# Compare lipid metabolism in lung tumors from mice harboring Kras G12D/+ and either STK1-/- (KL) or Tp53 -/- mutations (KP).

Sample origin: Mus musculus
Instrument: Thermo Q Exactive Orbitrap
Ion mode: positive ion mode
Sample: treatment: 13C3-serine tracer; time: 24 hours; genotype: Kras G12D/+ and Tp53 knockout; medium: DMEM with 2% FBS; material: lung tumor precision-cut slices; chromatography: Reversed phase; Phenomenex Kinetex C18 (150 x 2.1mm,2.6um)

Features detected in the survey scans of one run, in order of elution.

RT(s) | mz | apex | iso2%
743 | 705.561 | 6.3e5 | -
744 | 796.631 | 5.7e6 | -
744 | 534.524 | 2.4e6 | -
744 | 1537.139 | 2.2e6 | 70
744 | 1605.203 | 1.9e6 | -
744 | 751.594 | 1.4e6 | -
744 | 1613.225 | 1.1e6 | -
744 | 803.706 | 9.1e5 | -
744 | 776.616 | 8.2e5 | -
744 | 1546.114 | 7.1e5 | -
744 | 1602.144 | 4.8e6 | 68
744 | 820.813 | 1.9e6 | -
744 | 1520.101 | 1.7e6 | -
744 | 861.619 | 1.5e6 | -
744 | 1312.855 | 1.0e6 | -
744 | 844.621 | 9.2e5 | -
744 | 864.685 | 8.9e5 | -
745 | 1558.174 | 3.1e6 | 59
745 | 1492.073 | 1.6e6 | -
745 | 1548.135 | 7.4e5 | -
745 | 1503.116 | 1.6e6 | -
745 | 1619.244 | 1.0e6 | -
746 | 780.589 | 4.4e6 | -
746 | 1560.096 | 3.1e6 | 72
746 | 1534.178 | 2.9e6 | 39
746 | 1494.087 | 2.8e6 | -
746 | 1516.127 | 1.5e6 | -
746 | 1444.110 | 9.7e5 | -
746 | 1354.893 | 8.0e5 | -
746 | 791.539 | 2.1e6 | -
747 | 1502.114 | 1.6e6 | -
747 | 1493.077 | 1.5e6 | -
747 | 1524.136 | 8.3e5 | -
747 | 957.809 | 7.5e5 | -
747 | 1462.120 | 3.9e6 | -
747 | 1338.870 | 2.9e6 | -
747 | 860.615 | 2.7e6 | -
747 | 1495.093 | 1.9e6 | -
748 | 603.534 | 3.3e6 | -
748 | 1478.153 | 3.1e6 | -
